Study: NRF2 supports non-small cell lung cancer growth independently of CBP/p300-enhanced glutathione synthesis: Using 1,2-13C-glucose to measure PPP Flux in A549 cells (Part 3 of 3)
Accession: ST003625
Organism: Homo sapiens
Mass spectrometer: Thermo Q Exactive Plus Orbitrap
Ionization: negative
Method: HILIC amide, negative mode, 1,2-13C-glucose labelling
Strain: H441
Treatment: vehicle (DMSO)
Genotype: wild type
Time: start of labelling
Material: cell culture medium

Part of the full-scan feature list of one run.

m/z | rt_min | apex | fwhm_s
315.928 | 5.57 | 1.6e5 | 67
282.796 | 5.57 | 8.9e4 | 5
328.070 | 5.58 | 1.2e5 | 38
60.019 | 5.58 | 2.1e5 | 5
120.021 | 5.58 | 1.6e5 | 2
60.001 | 5.58 | 1.6e5 | 3
154.940 | 5.58 | 7.6e4 | 3
61.019 | 5.59 | 1.7e5 | 4
217.011 | 5.60 | 1.2e5 | 2
117.927 | 5.61 | 7.8e5 | 16
155.063 | 5.61 | 8.8e4 | 5
114.935 | 5.62 | 1.1e6 | 170
62.003 | 5.62 | 2.7e5 | 5
112.954 | 5.62 | 3.3e5 | 16
60.031 | 5.62 | 1.5e5 | 5
137.026 | 5.62 | 8.4e4 | 7
116.933 | 5.62 | 4.5e5 | 4
94.979 | 5.64 | 1.0e6 | 3
154.938 | 5.65 | 8.4e4 | 5
388.562 | 5.65 | 7.8e4 | 5
125.899 | 5.66 | 3.0e5 | 14
282.545 | 5.66 | 9.2e4 | 7
116.933 | 5.67 | 4.7e5 | 1
135.944 | 5.68 | 4.2e5 | 10
426.126 | 5.69 | 7.2e4 | 4
120.021 | 5.70 | 1.2e5 | 2
155.063 | 5.70 | 9.4e4 | 5
425.123 | 5.71 | 2.8e5 | 51
217.011 | 5.71 | 1.2e5 | 2
116.933 | 5.73 | 4.4e5 | 6
384.390 | 5.74 | 7.6e4 | 5
155.064 | 5.76 | 7.9e4 | 3
61.019 | 5.77 | 1.8e5 | 5
217.011 | 5.78 | 1.3e5 | 3
369.097 | 5.79 | 1.3e5 | 38
116.933 | 5.80 | 4.7e5 | 3
61.019 | 5.80 | 1.6e5 | 2
123.901 | 5.82 | 7.3e5 | 2
94.979 | 5.83 | 1.0e6 | 6
123.901 | 5.83 | 8.4e5 | 3
125.899 | 5.85 | 2.9e5 | 4
116.933 | 5.85 | 4.7e5 | 3
145.086 | 5.86 | 7.2e4 | 6
137.026 | 5.87 | 8.9e4 | 19
125.899 | 5.87 | 3.1e5 | 1
398.124 | 5.88 | 3.9e5 | 58
155.063 | 5.88 | 8.6e4 | 9
123.901 | 5.89 | 8.6e5 | 6
116.933 | 5.89 | 4.3e5 | 6
496.160 | 5.89 | 8.5e4 | 18
226.985 | 5.91 | 7.2e4 | 6
65.013 | 5.92 | 1.0e6 | 50
184.994 | 5.93 | 8.5e4 | 11
224.989 | 5.93 | 3.2e5 | 12
125.899 | 5.93 | 3.1e5 | 4
173.104 | 5.94 | 1.9e5 | 19
469.161 | 5.95 | 1.1e5 | 18
327.003 | 5.95 | 9.8e4 | 10
186.076 | 5.95 | 1.2e5 | 15
62.003 | 5.95 | 1.7e5 | 3
155.064 | 5.95 | 7.9e4 | 3
123.901 | 5.96 | 7.5e5 | 2
94.979 | 5.97 | 9.8e5 | 2
125.899 | 5.98 | 3.5e5 | 3
155.005 | 5.99 | 1.9e5 | 1
216.992 | 5.99 | 8.0e4 | 35
94.979 | 6.00 | 1.0e6 | 3
155.063 | 6.00 | 8.7e4 | 4
123.901 | 6.01 | 7.3e5 | 3
116.933 | 6.02 | 4.7e5 | 5
125.899 | 6.02 | 2.8e5 | 4
76.969 | 6.03 | 9.8e4 | 10
154.938 | 6.05 | 9.0e4 | 4
116.933 | 6.05 | 4.2e5 | 1
377.731 | 6.06 | 8.3e4 | 9
377.396 | 6.07 | 1.7e5 | 6
155.063 | 6.08 | 9.2e4 | 7
94.979 | 6.08 | 1.1e6 | 3
117.927 | 6.08 | 7.9e5 | 2
112.954 | 6.08 | 3.5e5 | 17
248.987 | 6.08 | 7.4e4 | 54
329.030 | 6.09 | 1.6e5 | 39
142.016 | 6.09 | 1.1e5 | 11
116.933 | 6.10 | 4.9e5 | 3
511.091 | 6.10 | 8.1e4 | 16
154.940 | 6.10 | 7.8e4 | 3
216.994 | 6.10 | 7.2e4 | 3
456.995 | 6.11 | 1.2e5 | 38
511.425 | 6.11 | 8.5e4 | 8
125.899 | 6.13 | 2.4e5 | 7
117.927 | 6.14 | 8.6e5 | 7
95.951 | 6.14 | 3.5e5 | 42
123.901 | 6.15 | 6.6e5 | 8
94.979 | 6.15 | 1.1e6 | 4
116.933 | 6.15 | 4.0e5 | 1
377.062 | 6.15 | 2.8e5 | 7
383.066 | 6.16 | 1.3e5 | 6
116.933 | 6.17 | 4.5e5 | 3
155.004 | 6.18 | 2.0e5 | 1
155.009 | 6.18 | 8.5e4 | 2
125.899 | 6.19 | 2.4e5 | 3
60.031 | 6.20 | 1.6e5 | 4
156.943 | 6.20 | 1.1e5 | 36
155.063 | 6.20 | 8.5e4 | 5
137.026 | 6.21 | 8.5e4 | 6
120.021 | 6.21 | 9.7e4 | 5
328.046 | 6.22 | 9.1e4 | 8
365.556 | 6.23 | 1.2e5 | 2
116.933 | 6.25 | 4.4e5 | 4
125.899 | 6.25 | 2.3e5 | 2
94.979 | 6.26 | 1.1e6 | 2
125.899 | 6.27 | 1.9e5 | 2
384.389 | 6.27 | 7.9e4 | 5
383.317 | 6.28 | 1.5e5 | 2
155.063 | 6.28 | 9.2e4 | 5
217.106 | 6.28 | 7.3e4 | 4
117.927 | 6.29 | 8.5e5 | 3
174.992 | 6.30 | 1.6e5 | 149
216.994 | 6.30 | 7.4e4 | 10
374.992 | 6.30 | 3.4e5 | 127
125.899 | 6.30 | 1.9e5 | 1
116.933 | 6.31 | 4.5e5 | 7
125.899 | 6.32 | 2.0e5 | 1
243.033 | 6.33 | 1.5e5 | 3
60.019 | 6.35 | 2.1e5 | 3
364.562 | 6.35 | 8.4e4 | 2
117.927 | 6.36 | 9.2e5 | 2
76.969 | 6.36 | 1.1e5 | 20
164.011 | 6.36 | 2.7e5 | 46
125.899 | 6.36 | 2.2e5 | 4
137.026 | 6.36 | 8.4e4 | 9
155.063 | 6.38 | 9.0e4 | 6
155.004 | 6.39 | 2.7e5 | 1
243.368 | 6.40 | 7.4e4 | 2
117.927 | 6.40 | 9.8e5 | 5
116.933 | 6.41 | 4.1e5 | 12
125.899 | 6.41 | 2.3e5 | 3
384.390 | 6.42 | 7.9e4 | 5
154.938 | 6.43 | 9.3e4 | 4
217.011 | 6.44 | 1.3e5 | 11
123.901 | 6.44 | 5.9e5 | 37
125.899 | 6.45 | 2.0e5 | 2
115.039 | 6.46 | 4.5e5 | 12
137.026 | 6.46 | 8.4e4 | 14
155.064 | 6.46 | 9.2e4 | 3
95.980 | 6.47 | 7.6e4 | 2
125.899 | 6.47 | 2.5e5 | 3
282.545 | 6.48 | 8.0e4 | 6
117.927 | 6.48 | 9.9e5 | 2
365.054 | 6.48 | 1.9e5 | 37
217.107 | 6.50 | 7.1e4 | 8
282.796 | 6.51 | 7.1e4 | 6
243.368 | 6.51 | 7.1e4 | 6
60.019 | 6.52 | 1.9e5 | 2
117.927 | 6.52 | 9.2e5 | 3
155.063 | 6.53 | 8.8e4 | 6
68.013 | 6.54 | 8.1e4 | 2
94.979 | 6.55 | 1.2e6 | 10
117.927 | 6.55 | 1.0e6 | 3
163.051 | 6.55 | 9.6e4 | 21
125.899 | 6.56 | 2.1e5 | 4
95.979 | 6.57 | 1.0e5 | 5
125.899 | 6.58 | 2.1e5 | 2
94.979 | 6.59 | 1.1e6 | 3
217.011 | 6.59 | 1.3e5 | 10
155.063 | 6.60 | 1.0e5 | 4
377.396 | 6.61 | 1.5e5 | 7
154.995 | 6.61 | 8.9e4 | 7
216.992 | 6.61 | 7.2e4 | 5
125.899 | 6.62 | 1.6e5 | 1
94.979 | 6.63 | 1.2e6 | 4
76.969 | 6.63 | 1.2e5 | 6
96.968 | 6.63 | 1.4e6 | 2
117.927 | 6.64 | 9.2e5 | 3
125.899 | 6.65 | 2.0e5 | 2
96.968 | 6.65 | 1.4e6 | 6
377.731 | 6.66 | 8.1e4 | 3
172.949 | 6.66 | 7.3e4 | 10
155.064 | 6.67 | 8.6e4 | 4
169.877 | 6.68 | 9.6e4 | 7
125.899 | 6.69 | 1.9e5 | 4
99.924 | 6.69 | 1.2e5 | 61
117.927 | 6.70 | 9.6e5 | 2
154.939 | 6.70 | 9.5e4 | 3
383.317 | 6.71 | 9.4e4 | 2
125.899 | 6.73 | 1.9e5 | 3
116.933 | 6.73 | 3.8e5 | 7
62.003 | 6.73 | 2.4e5 | 5
155.063 | 6.73 | 1.1e5 | 5
117.927 | 6.74 | 9.2e5 | 2
94.979 | 6.75 | 1.1e6 | 1
117.927 | 6.76 | 8.9e5 | 1
125.899 | 6.77 | 2.0e5 | 4
61.020 | 6.77 | 1.2e5 | 1
96.968 | 6.77 | 1.3e6 | 6
76.969 | 6.77 | 1.1e5 | 7
511.090 | 6.77 | 7.4e4 | 4
117.927 | 6.78 | 9.8e5 | 3
73.028 | 6.78 | 5.2e5 | 14
61.971 | 6.78 | 2.4e5 | 4
125.899 | 6.80 | 1.6e5 | 4
217.011 | 6.81 | 1.1e5 | 6
94.979 | 6.81 | 1.1e6 | 2
116.968 | 6.81 | 7.0e4 | 5
117.927 | 6.82 | 1.0e6 | 2
76.969 | 6.82 | 1.3e5 | 3
155.063 | 6.82 | 1.0e5 | 5
137.026 | 6.83 | 9.6e4 | 8
76.969 | 6.84 | 9.8e4 | 1
60.014 | 6.85 | 1.1e5 | 11
60.001 | 6.85 | 1.5e5 | 4
127.075 | 6.85 | 7.9e4 | 17
383.066 | 6.86 | 8.2e4 | 4
172.949 | 6.86 | 7.3e4 | 3
96.968 | 6.87 | 1.1e6 | 3
117.927 | 6.87 | 1.1e6 | 3
61.019 | 6.87 | 1.6e5 | 3
154.994 | 6.87 | 1.3e5 | 162
125.899 | 6.88 | 1.8e5 | 2
61.988 | 6.88 | 4.4e5 | 1
155.005 | 6.88 | 2.8e5 | 1
117.927 | 6.89 | 9.8e5 | 1
136.990 | 6.89 | 4.7e5 | 34
60.019 | 6.89 | 2.1e5 | 1
61.971 | 6.90 | 2.4e5 | 3
60.001 | 6.90 | 1.4e5 | 2
117.927 | 6.90 | 1.0e6 | 1
116.933 | 6.90 | 3.6e5 | 3
217.011 | 6.90 | 1.4e5 | 6
125.899 | 6.90 | 1.3e5 | 1
154.938 | 6.90 | 1.0e5 | 6
137.026 | 6.90 | 7.7e4 | 5
172.965 | 6.91 | 9.1e4 | 29
117.927 | 6.92 | 1.1e6 | 2
115.039 | 6.92 | 5.2e5 | 20
125.899 | 6.92 | 1.5e5 | 2
135.944 | 6.92 | 8.3e5 | 57
169.876 | 6.93 | 8.1e4 | 2
155.063 | 6.94 | 1.0e5 | 6
172.949 | 6.94 | 8.7e4 | 6
125.899 | 6.95 | 1.6e5 | 2
377.396 | 6.95 | 1.3e5 | 5
116.968 | 6.95 | 8.2e4 | 6
117.927 | 6.96 | 1.0e6 | 3
116.933 | 6.96 | 3.7e5 | 5
125.899 | 6.97 | 1.5e5 | 2
116.923 | 6.97 | 7.1e4 | 6
96.968 | 6.98 | 1.0e6 | 8
154.938 | 6.99 | 1.1e5 | 4
383.317 | 6.99 | 7.8e4 | 4
172.950 | 7.00 | 8.6e4 | 2
94.979 | 7.00 | 1.3e6 | 10
117.927 | 7.00 | 1.1e6 | 2
76.969 | 7.00 | 1.1e5 | 6
125.899 | 7.01 | 1.8e5 | 2
117.927 | 7.03 | 1.1e6 | 1
155.063 | 7.03 | 1.1e5 | 4
116.968 | 7.03 | 8.4e4 | 4
173.031 | 7.03 | 7.3e4 | 4
169.876 | 7.04 | 9.6e4 | 7
125.899 | 7.05 | 1.8e5 | 3
91.029 | 7.06 | 1.9e5 | 33
125.899 | 7.06 | 1.9e5 | 4
137.026 | 7.07 | 9.6e4 | 10
116.923 | 7.07 | 7.7e4 | 3
117.927 | 7.07 | 1.1e6 | 2
154.938 | 7.07 | 1.2e5 | 3
172.884 | 7.07 | 7.5e4 | 4
136.990 | 7.09 | 4.7e5 | 6
281.249 | 7.09 | 7.4e4 | 10
117.927 | 7.10 | 1.1e6 | 6
116.933 | 7.10 | 3.6e5 | 3
76.969 | 7.10 | 1.1e5 | 3
95.975 | 7.10 | 7.0e4 | 9
155.064 | 7.11 | 1.1e5 | 2
95.979 | 7.11 | 9.4e4 | 10
116.969 | 7.11 | 8.1e4 | 3
94.979 | 7.12 | 1.3e6 | 7
96.968 | 7.12 | 9.1e5 | 4
60.001 | 7.12 | 1.4e5 | 2
154.939 | 7.12 | 1.0e5 | 3
305.023 | 7.12 | 9.5e4 | 11
116.933 | 7.13 | 3.8e5 | 3
217.011 | 7.13 | 1.2e5 | 8
68.013 | 7.14 | 1.3e5 | 1
109.039 | 7.14 | 1.1e5 | 2
125.899 | 7.14 | 1.6e5 | 3
99.924 | 7.14 | 9.9e4 | 6
94.979 | 7.14 | 1.2e6 | 2
137.939 | 7.15 | 3.7e5 | 108
155.063 | 7.15 | 1.1e5 | 4
76.969 | 7.16 | 1.0e5 | 4
116.968 | 7.16 | 7.5e4 | 4
135.944 | 7.16 | 9.6e5 | 36
173.031 | 7.16 | 7.6e4 | 7
116.923 | 7.16 | 7.3e4 | 5
172.949 | 7.17 | 7.9e4 | 5
137.026 | 7.17 | 7.9e4 | 1
96.968 | 7.19 | 9.0e5 | 15
125.899 | 7.19 | 2.6e5 | 2
61.989 | 7.19 | 1.7e5 | 5
117.927 | 7.20 | 1.2e6 | 2
137.026 | 7.20 | 8.1e4 | 4
372.866 | 7.20 | 7.3e4 | 8
155.063 | 7.21 | 9.5e4 | 3
189.087 | 7.21 | 8.1e4 | 2
143.081 | 7.21 | 7.4e4 | 7
117.927 | 7.22 | 1.0e6 | 1
125.899 | 7.22 | 1.5e5 | 3
129.066 | 7.22 | 7.3e4 | 13
172.949 | 7.23 | 7.7e4 | 5
76.969 | 7.23 | 1.3e5 | 21
99.924 | 7.23 | 9.5e4 | 4
125.899 | 7.24 | 2.0e5 | 4
172.884 | 7.25 | 7.7e4 | 7
61.019 | 7.26 | 1.6e5 | 2
137.026 | 7.26 | 9.8e4 | 4
117.927 | 7.26 | 1.1e6 | 3
116.933 | 7.26 | 4.1e5 | 7
383.317 | 7.26 | 1.0e5 | 3
60.014 | 7.26 | 9.4e4 | 7
94.979 | 7.26 | 1.3e6 | 9
116.933 | 7.28 | 4.3e5 | 3
60.019 | 7.28 | 2.3e5 | 2
60.031 | 7.28 | 1.6e5 | 7
155.063 | 7.28 | 1.1e5 | 5
172.950 | 7.31 | 7.1e4 | 2
99.924 | 7.32 | 1.3e5 | 8
155.063 | 7.32 | 1.1e5 | 3
173.030 | 7.32 | 7.3e4 | 8
116.968 | 7.32 | 8.3e4 | 7
94.979 | 7.34 | 1.3e6 | 3
136.990 | 7.35 | 5.0e5 | 24
116.933 | 7.35 | 4.7e5 | 8
125.899 | 7.35 | 2.1e5 | 8
154.939 | 7.35 | 1.0e5 | 5
117.927 | 7.37 | 1.2e6 | 5
137.026 | 7.37 | 1.1e5 | 12
173.031 | 7.40 | 7.4e4 | 5
117.927 | 7.41 | 1.2e6 | 1
377.062 | 7.41 | 1.8e5 | 4
217.011 | 7.41 | 1.1e5 | 3
155.063 | 7.41 | 1.0e5 | 6
116.968 | 7.41 | 9.0e4 | 5
187.097 | 7.41 | 7.5e4 | 7
94.979 | 7.42 | 1.3e6 | 7
125.899 | 7.43 | 2.0e5 | 3
154.938 | 7.43 | 1.1e5 | 4
117.927 | 7.44 | 1.2e6 | 3
116.924 | 7.44 | 8.8e4 | 3
60.019 | 7.44 | 2.2e5 | 2
197.997 | 7.46 | 7.5e4 | 10
172.965 | 7.46 | 8.7e4 | 21
117.927 | 7.48 | 1.2e6 | 3
125.899 | 7.48 | 2.3e5 | 4
172.963 | 7.48 | 7.9e4 | 4
173.031 | 7.48 | 7.2e4 | 7
155.063 | 7.49 | 1.1e5 | 7
365.556 | 7.49 | 7.4e4 | 4
217.011 | 7.50 | 1.3e5 | 4
169.876 | 7.50 | 9.6e4 | 5
116.968 | 7.50 | 8.6e4 | 7
96.968 | 7.50 | 7.9e5 | 3
172.949 | 7.50 | 8.7e4 | 20
116.923 | 7.50 | 8.5e4 | 8
94.979 | 7.51 | 1.3e6 | 5
305.023 | 7.52 | 7.7e4 | 4
60.019 | 7.52 | 2.2e5 | 2
125.899 | 7.52 | 2.1e5 | 3
117.927 | 7.52 | 1.2e6 | 3
62.003 | 7.52 | 2.7e5 | 7
125.899 | 7.53 | 2.3e5 | 4
60.019 | 7.54 | 1.8e5 | 1
154.938 | 7.55 | 1.1e5 | 4
96.968 | 7.56 | 7.9e5 | 3
116.933 | 7.56 | 4.5e5 | 8
136.990 | 7.56 | 5.2e5 | 10
115.039 | 7.57 | 5.2e5 | 59
154.994 | 7.57 | 1.5e5 | 40
76.969 | 7.57 | 1.3e5 | 3
217.011 | 7.58 | 1.2e5 | 5
116.933 | 7.59 | 5.1e5 | 2
270.889 | 7.59 | 9.2e4 | 3
137.026 | 7.59 | 8.5e4 | 7
117.927 | 7.60 | 1.3e6 | 4
125.899 | 7.60 | 2.1e5 | 2
155.063 | 7.60 | 1.1e5 | 8
125.899 | 7.63 | 2.0e5 | 3
154.938 | 7.65 | 1.1e5 | 7
169.876 | 7.65 | 9.8e4 | 14
116.923 | 7.65 | 7.6e4 | 4
96.968 | 7.65 | 8.0e5 | 3
116.933 | 7.65 | 4.9e5 | 7
137.026 | 7.65 | 7.8e4 | 3
60.019 | 7.66 | 2.1e5 | 3
157.050 | 7.66 | 2.0e5 | 78
142.019 | 7.66 | 3.1e5 | 10
125.899 | 7.66 | 2.1e5 | 2
116.968 | 7.66 | 9.4e4 | 3
116.923 | 7.66 | 7.5e4 | 2
